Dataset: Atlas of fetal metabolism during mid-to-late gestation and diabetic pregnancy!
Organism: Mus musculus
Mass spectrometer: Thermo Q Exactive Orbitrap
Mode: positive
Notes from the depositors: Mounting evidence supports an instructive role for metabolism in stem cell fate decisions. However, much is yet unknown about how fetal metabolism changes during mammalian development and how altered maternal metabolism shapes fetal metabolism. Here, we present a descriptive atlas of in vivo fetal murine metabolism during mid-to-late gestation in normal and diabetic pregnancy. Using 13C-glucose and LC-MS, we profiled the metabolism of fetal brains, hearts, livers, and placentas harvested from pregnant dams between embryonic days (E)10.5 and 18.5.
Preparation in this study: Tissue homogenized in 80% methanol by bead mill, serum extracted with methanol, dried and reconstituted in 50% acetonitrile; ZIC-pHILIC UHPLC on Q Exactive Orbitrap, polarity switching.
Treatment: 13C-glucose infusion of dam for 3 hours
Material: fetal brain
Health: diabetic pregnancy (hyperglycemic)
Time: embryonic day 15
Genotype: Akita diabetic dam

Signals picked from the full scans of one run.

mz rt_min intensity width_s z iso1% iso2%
304.1598 8.78 4.5e4 19 - - -
188.1749 8.78 4.3e4 132 - - -
290.1443 8.78 4.1e4 12 - - -
156.0903 8.78 3.2e4 15 - - -
205.0215 8.78 3.2e4 15 - - -
142.0349 8.78 3.0e4 22 - - -
246.0478 8.78 3.0e4 22 - - -
179.9814 8.78 2.8e4 37 - - -
263.1223 8.78 2.7e4 12 - - -
171.0870 8.78 2.4e4 34 - - -
262.0252 8.78 2.3e4 15 - - -
462.0088 8.78 2.2e4 12 - - -
204.1333 8.78 2.1e4 12 - - -
282.9933 8.78 1.8e4 16 - - -
217.0808 8.78 1.5e4 41 - - -
208.1899 8.78 1.4e4 25 - - -
147.1121 8.78 1.2e4 12 - - -
305.0258 8.83 2.1e5 25 - - -
223.0736 8.83 2.0e5 25 1 12 -
349.0527 8.83 8.9e4 19 - - -
142.0428 8.83 7.0e4 31 - - -
232.1394 8.83 3.8e4 16 - - -
156.0640 8.83 2.7e4 47 - - -
409.1200 8.83 2.5e4 16 - - -
209.0584 8.83 2.2e4 37 - - -
335.1017 8.83 1.7e4 15 - - -
137.0452 8.83 1.7e4 13 - - -
201.1112 8.83 1.2e4 22 - - -
663.0571 8.88 6.8e4 13 - - -
262.1381 8.88 2.5e4 19 - - -
247.1389 8.88 2.3e4 16 - - -
401.2458 8.88 2.3e4 233 - - -
559.1552 8.88 1.8e4 22 - - -
335.0718 8.93 1.3e5 22 - - -
639.1210 8.93 5.7e4 19 - - -
422.9763 8.93 5.5e4 12 - - -
248.0862 8.93 5.4e4 22 - - -
205.0340 8.93 5.2e4 34 - - -
142.0459 8.93 4.9e4 19 - - -
465.0758 8.93 3.9e4 16 - - -
403.0022 8.93 3.5e4 16 - - -
476.0905 8.93 2.8e4 16 - - -
156.1012 8.93 2.5e4 95 - - -
380.1562 8.93 2.4e4 28 - - -
190.1065 8.99 2.0e5 361 - - -
212.1306 8.99 9.3e4 44 - - -
233.1120 8.99 9.1e4 19 - - -
543.0723 8.99 7.1e4 13 - - -
248.0752 8.99 5.5e4 16 - - -
299.9684 8.99 4.6e4 19 - - -
522.2001 8.99 3.8e4 28 - - -
261.9838 8.99 3.3e4 22 - - -
122.0809 8.99 2.7e4 234 - - -
330.0734 8.99 2.5e4 25 - - -
270.0627 8.99 1.9e4 13 - - -
306.0917 8.99 1.7e4 34 - - -
164.0546 8.99 1.6e4 13 - - -
131.0528 8.99 1.4e4 13 - - -
212.0603 9.04 2.1e5 97 1 8 -
389.1297 9.04 1.7e5 19 1 12 -
205.0810 9.04 1.3e5 19 - - -
162.0754 9.04 7.9e4 28 - - -
304.0775 9.04 7.3e4 22 - - -
88.1123 9.04 4.9e4 25 - - -
379.9341 9.04 4.3e4 16 - - -
459.8997 9.04 4.3e4 16 - - -
424.0359 9.04 3.8e4 25 - - -
212.0313 9.04 3.7e4 16 - - -
457.9236 9.04 3.6e4 19 - - -
190.0702 9.04 2.7e4 25 - - -
285.0917 9.04 2.6e4 25 - - -
186.1593 9.04 2.0e4 25 - - -
329.1550 9.04 1.9e4 16 - - -
216.0621 9.04 1.8e4 19 - - -
266.0855 9.04 1.7e4 12 - - -
182.0805 9.04 1.5e4 19 - - -
238.0911 9.04 1.5e4 38 - - -
139.0496 9.04 1.2e4 438 - - -
150.0755 9.04 1.1e4 53 - - -
219.0255 9.09 2.0e5 19 - - -
588.0837 9.09 1.3e5 16 - - -
180.0859 9.09 8.1e4 31 - - -
207.0045 9.09 6.0e4 19 - - -
310.0855 9.09 5.3e4 31 - - -
279.6847 9.09 4.9e4 25 - - -
109.0283 9.09 4.6e4 19 - - -
212.1356 9.09 4.5e4 47 - - -
545.0415 9.09 4.4e4 16 - - -
132.1014 9.09 3.9e4 186 - - -
562.1521 9.09 3.6e4 19 - - -
112.0504 9.09 3.6e4 25 - - -
398.9916 9.09 3.2e4 25 - - -
285.1194 9.09 2.9e4 25 - - -
618.1962 9.09 2.6e4 44 - - -
353.9187 9.09 2.6e4 13 - - -
157.0964 9.09 2.5e4 132 - - -
181.0700 9.09 2.4e4 19 - - -
346.0393 9.09 2.4e4 22 - - -
116.0105 9.09 1.9e4 19 - - -
212.3392 9.09 1.8e4 31 - - -
358.8742 9.09 1.8e4 22 - - -
310.0949 9.09 1.7e4 47 - - -
408.0738 9.09 1.7e4 12 - - -
150.0577 9.09 1.5e4 50 - - -
210.0602 9.09 1.5e4 34 - - -
198.0754 9.14 1.5e5 19 - - -
351.1856 9.14 7.8e4 19 - - -
215.1015 9.14 5.7e4 22 - - -
414.8821 9.14 5.3e4 19 - - -
333.0846 9.14 5.2e4 60 - - -
256.9265 9.14 4.6e4 25 - - -
152.0700 9.14 4.6e4 19 - - -
203.0195 9.14 4.3e4 19 - - -
203.0824 9.14 4.0e4 13 - - -
146.9797 9.14 4.0e4 225 - - -
469.0472 9.14 3.7e4 19 - - -
617.9460 9.14 3.6e4 25 - - -
176.0909 9.14 3.5e4 98 - - -
707.0938 9.14 2.9e4 16 - - -
304.0583 9.14 2.7e4 16 - - -
227.2217 9.14 2.4e4 31 - - -
220.0569 9.14 2.3e4 13 - - -
89.0711 9.14 2.3e4 66 - - -
193.1327 9.14 2.2e4 223 - - -
512.9455 9.14 2.0e4 19 - - -
284.0823 9.14 2.0e4 16 - - -
143.0809 9.14 2.0e4 412 - - -
301.0691 9.14 1.9e4 25 - - -
301.0152 9.14 1.7e4 25 - - -
337.1140 9.14 1.7e4 16 - - -
202.9754 9.14 1.6e4 12 - - -
110.0599 9.14 1.4e4 19 - - -
104.0425 9.14 1.4e4 28 - - -
284.1324 9.14 1.4e4 22 - - -
145.0489 9.14 1.3e4 19 - - -
284.2934 9.14 1.3e4 154 - - -
173.1360 9.14 1.3e4 85 - - -
126.1022 9.19 9.6e4 28 - - -
432.0644 9.19 7.8e4 19 - - -
184.0658 9.19 7.4e4 22 - - -
282.0992 9.19 7.1e4 28 - - -
228.1221 9.19 5.4e4 92 - - -
279.0656 9.19 5.0e4 22 - - -
267.0557 9.19 3.8e4 19 - - -
160.0961 9.19 3.7e4 313 - - -
298.9915 9.19 3.5e4 22 - - -
618.0710 9.19 3.1e4 44 - - -
247.1024 9.19 3.1e4 13 - - -
521.0644 9.19 3.1e4 13 - - -
246.0353 9.19 2.7e4 25 - - -
496.9681 9.19 2.2e4 25 - - -
290.1697 9.19 2.1e4 13 - - -
286.0275 9.19 2.1e4 13 - - -
278.9084 9.19 2.0e4 28 - - -
156.0698 9.19 1.9e4 44 - - -
213.0470 9.19 1.8e4 13 - - -
287.0315 9.19 1.7e4 13 - - -
173.1164 9.19 1.5e4 56 - - -
444.1004 9.19 1.4e4 22 - - -
313.0278 9.25 1.9e5 19 1 20 13
219.0043 9.25 1.9e5 19 1 18 -
308.0729 9.25 1.7e5 19 1 22 -
316.1318 9.25 1.3e5 19 - - -
237.0148 9.25 1.2e5 19 1 24 -
291.0461 9.25 1.2e5 22 1 20 -
290.0622 9.25 7.7e4 19 1 16 -
171.0046 9.25 6.7e4 16 - - -
204.0606 9.25 6.3e4 19 - - -
313.1219 9.25 5.7e4 19 - - -
264.0460 9.25 5.6e4 22 - - -
276.0458 9.25 4.6e4 16 - - -
347.1656 9.25 3.8e4 13 - - -
255.0251 9.25 3.7e4 16 - - -
329.0029 9.25 3.5e4 101 - - -
176.9608 9.25 3.2e4 38 - - -
261.1193 9.25 3.0e4 53 - - -
140.9941 9.25 2.5e4 16 - - -
296.0962 9.25 2.5e4 16 - - -
277.0491 9.25 2.5e4 16 - - -
188.0311 9.25 2.4e4 13 - - -
281.0721 9.25 2.2e4 19 - - -
551.0745 9.25 2.0e4 13 - - -
222.0144 9.25 1.6e4 13 - - -
109.0759 9.25 1.3e4 19 - - -
338.9000 9.25 1.3e4 13 - - -
303.0460 9.30 8.4e4 19 - - -
144.9815 9.30 6.8e4 452 - - -
212.0716 9.30 6.1e4 57 - - -
321.0564 9.30 3.7e4 19 - - -
343.0384 9.30 2.5e4 16 - - -
346.1230 9.30 2.2e4 22 - - -
332.0520 9.30 2.0e4 32 - - -
231.0101 9.35 1.2e5 19 - - -
240.9240 9.35 3.0e4 28 - - -
338.0131 9.35 2.7e4 16 - - -
246.9840 9.35 2.5e4 19 - - -
589.0416 9.41 1.3e5 15 1 23 -
428.0771 9.41 1.1e5 19 - - -
333.0580 9.41 9.6e4 22 - - -
226.0547 9.41 9.5e4 31 - - -
316.0312 9.41 6.9e4 19 - - -
665.0359 9.41 6.7e4 19 1 22 -
708.0774 9.41 3.8e4 12 - - -
205.1175 9.41 3.0e4 15 - - -
319.1594 9.41 2.9e4 15 - - -
502.9840 9.41 2.8e4 15 - - -
687.0181 9.41 2.6e4 15 - - -
301.1685 9.41 2.4e4 25 - - -
95.0605 9.41 1.2e4 41 - - -
295.1485 9.46 1.8e5 28 1 19 -
343.1902 9.46 1.3e5 22 - - -
315.1841 9.46 9.6e4 22 - - -
587.0958 9.46 8.7e4 19 1 37 -
427.0931 9.46 8.3e4 19 - - -
291.1535 9.46 5.9e4 25 - - -
590.1062 9.46 5.6e4 19 - - -
340.1800 9.46 4.1e4 19 - - -
212.0148 9.46 3.8e4 28 - - -
567.0596 9.46 3.7e4 19 - - -
520.2510 9.46 2.9e4 16 - - -
312.1742 9.46 2.9e4 16 - - -
366.0944 9.46 2.5e4 16 - - -
243.1361 9.46 2.0e4 79 - - -
609.1173 9.46 1.9e4 12 - - -
447.3446 9.46 1.4e4 94 - - -
252.1429 9.51 6.1e4 612 - - -
212.1757 9.51 5.1e4 35 - - -
684.2521 9.51 3.5e4 28 - - -
248.1688 9.51 2.4e4 211 - - -
214.9700 9.51 2.3e4 50 - - -
224.1273 9.51 1.5e4 73 - - -
386.0451 9.51 1.5e4 22 - - -
747.9048 9.51 1.3e4 28 - - -
256.1642 9.56 1.1e5 599 1 15 -
260.0517 9.56 8.1e4 28 - - -
725.9226 9.56 3.9e4 22 - - -
212.1381 9.56 3.3e4 22 - - -
538.0810 9.56 3.3e4 16 - - -
327.5950 9.56 3.1e4 19 - - -
605.9766 9.56 3.0e4 25 - - -
426.9892 9.56 2.9e4 25 - - -
649.0186 9.56 2.7e4 22 - - -
168.0682 9.56 2.7e4 139 - - -
318.1758 9.56 1.9e4 12 - - -
912.0000 9.56 1.6e4 13 - - -
97.0278 9.56 1.4e4 19 - - -
354.2831 9.56 1.4e4 98 - - -
277.1978 9.56 1.0e4 19 - - -
270.1799 9.56 1.0e4 34 - - -
525.0269 9.61 2.2e5 22 1 12 -
212.0859 9.61 1.8e5 129 - - -
139.0173 9.61 1.4e5 60 - - -
709.9316 9.61 1.3e5 48 - - -
627.9459 9.61 1.2e5 28 1 22 16
621.3158 9.61 1.1e5 51 - - -
710.0745 9.61 1.0e5 51 - - -
621.4417 9.61 1.0e5 48 - - -
546.9964 9.61 1.0e5 25 1 26 14
215.0932 9.61 9.3e4 138 - - -
709.7883 9.61 8.0e4 51 - - -
136.0612 9.61 7.5e4 104 - - -
348.0684 9.61 7.4e4 22 - - -
621.5665 9.61 7.1e4 47 - - -
177.0499 9.61 6.4e4 16 - - -
212.1108 9.61 4.9e4 113 - - -
195.0870 9.61 4.7e4 218 - - -
180.0437 9.61 4.2e4 50 - - -
97.9914 9.61 4.0e4 520 - - -
235.1163 9.61 3.5e4 602 - - -
212.1205 9.61 3.5e4 16 - - -
380.1895 9.61 3.1e4 403 - - -
589.0069 9.61 2.4e4 19 - - -
649.9263 9.61 2.2e4 28 - - -
191.1098 9.61 2.0e4 171 - - -
152.0557 9.61 1.9e4 13 - - -
394.1874 9.61 1.7e4 54 - - -
99.0553 9.61 1.3e4 41 - - -
643.9238 9.61 1.3e4 16 - - -
187.0958 9.61 1.2e4 47 - - -
189.1224 9.61 1.2e4 50 - - -
189.1478 9.61 1.1e4 28 - - -
290.0709 9.61 1.0e4 16 - - -
284.1953 9.61 9.5e3 34 - - -
319.1118 9.67 1.2e5 16 - - -
212.0804 9.67 9.1e4 101 - - -
710.2177 9.67 8.8e4 54 - - -
127.0386 9.67 5.1e4 19 - - -
244.0286 9.67 4.5e4 19 - - -
551.9501 9.67 4.5e4 35 - - -
364.0984 9.67 4.3e4 16 - - -
586.9735 9.67 4.0e4 22 - - -
267.0555 9.67 3.8e4 16 - - -
621.8166 9.67 3.6e4 19 - - -
750.0656 9.67 2.9e4 22 - - -
274.0130 9.67 2.4e4 13 - - -
417.1596 9.67 2.1e4 16 - - -
828.4201 9.67 2.0e4 54 - - -
249.0451 9.67 1.9e4 13 - - -
719.0874 9.67 1.7e4 28 - - -
258.6616 9.67 1.7e4 32 - - -
238.1788 9.67 1.4e4 494 - - -
993.7021 9.67 1.4e4 16 - - -
225.1222 9.67 1.3e4 70 - - -
226.1065 9.67 1.1e4 101 - - -
768.0293 9.72 9.6e4 16 1 27 -
621.1911 9.72 7.5e4 44 2 70 -
281.0721 9.72 7.0e4 19 1 31 -
521.0641 9.72 6.9e4 16 1 29 -
284.0822 9.72 6.7e4 19 - - -
207.0047 9.72 5.4e4 19 - - -
264.0460 9.72 5.1e4 19 - - -
790.0014 9.72 4.8e4 16 - - -
744.0791 9.72 4.4e4 16 - - -
472.1223 9.72 4.1e4 19 - - -
262.1377 9.72 4.0e4 28 - - -
503.1010 9.72 3.7e4 19 - - -
828.2524 9.72 3.1e4 54 - - -
484.2739 9.72 3.1e4 22 - - -
543.0459 9.72 2.7e4 13 - - -
145.0966 9.72 2.7e4 38 - - -
228.0251 9.72 2.5e4 22 - - -
621.9414 9.72 2.4e4 65 - - -
887.9750 9.72 2.0e4 16 - - -
245.0323 9.72 1.9e4 16 - - -
175.1178 9.72 1.8e4 41 - - -
710.6471 9.72 1.3e4 51 - - -
372.5430 9.72 1.2e4 16 - - -
264.1580 9.72 1.2e4 35 - - -
277.1016 9.77 1.6e5 16 - - -
212.0113 9.77 9.2e4 19 - - -
290.1443 9.77 8.5e4 22 - - -
386.2297 9.77 3.9e4 22 - - -
221.1482 9.77 3.8e4 32 - - -
621.0651 9.77 3.6e4 38 - - -
462.1918 9.77 3.2e4 19 - - -
298.9917 9.77 1.6e4 19 - - -
304.9995 9.77 1.4e4 16 - - -
304.1599 9.82 1.1e5 25 1 17 -
265.0547 9.82 6.0e4 32 - - -
710.5039 9.82 3.7e4 35 - - -
176.1405 9.82 1.5e4 16 - - -
567.9285 9.82 1.0e4 22 - - -
212.1299 9.87 1.3e5 32 - - -
212.0631 9.87 1.3e5 35 - - -
276.1541 9.87 1.0e5 25 1 11 -
488.1615 9.87 9.6e4 16 1 22 -
263.0859 9.87 8.0e4 19 - - -
812.0897 9.87 5.2e4 16 - - -
305.0419 9.87 4.8e4 16 - - -
587.1071 9.87 4.3e4 13 - - -
565.1249 9.87 3.6e4 13 - - -
834.0623 9.87 3.3e4 13 - - -
212.0540 9.87 3.2e4 41 - - -
184.0472 9.87 1.8e4 19 - - -
245.0767 9.87 1.4e4 19 - - -
609.1856 9.93 2.0e5 13 1 24 -
336.1383 9.93 1.8e5 16 1 16 -
287.0860 9.93 1.2e5 19 - - -
516.1834 9.93 1.1e5 16 - - -
350.1538 9.93 9.2e4 16 - - -
647.1414 9.93 9.2e4 13 - - -
626.2121 9.93 7.9e4 13 - - -
322.1226 9.93 5.7e4 16 - - -
142.9475 9.93 5.0e4 22 - - -
424.1540 9.93 4.9e4 16 - - -
446.1148 9.93 4.9e4 16 - - -
547.1620 9.93 4.7e4 13 - - -
349.0602 9.93 4.1e4 13 - - -
158.0438 9.93 3.9e4 16 - - -
394.1434 9.93 3.6e4 16 - - -
655.1667 9.93 3.4e4 19 - - -
447.0366 9.93 3.1e4 13 - - -
269.0753 9.93 2.5e4 13 - - -
460.1653 9.93 2.3e4 13 - - -
288.9772 9.93 1.8e4 66 - - -
612.1773 9.93 1.7e4 13 - - -
253.1789 9.93 1.2e4 41 - - -
404.0234 9.98 1.5e5 19 - - -
192.0494 9.98 1.0e5 16 - - -
290.0967 9.98 5.9e4 22 - - -
186.9995 9.98 5.0e4 22 - - -
554.1389 9.98 3.5e4 19 - - -
142.0857 9.98 2.7e4 517 - - -
204.0262 9.98 2.5e4 16 - - -
395.0847 9.98 2.3e4 19 - - -
171.1368 9.98 2.2e4 41 - - -
122.0597 9.98 9.2e3 146 - - -
366.1487 10.03 1.2e5 16 - - -
212.1177 10.03 5.2e4 73 - - -
917.2455 10.03 4.3e4 13 - - -
340.0788 10.03 3.3e4 16 - - -
74.0968 10.03 3.0e4 32 - - -
231.0359 10.03 2.1e4 32 - - -
213.1307 10.03 1.2e4 54 - - -
218.1377 10.03 1.2e4 50 - - -
154.0855 10.03 1.2e4 29 - - -
200.1828 10.03 1.1e4 38 - - -
147.1121 10.09 7.7e4 26 - - -
399.1425 10.09 7.0e4 26 1 21 -
276.1943 10.09 5.8e4 544 1 20 -
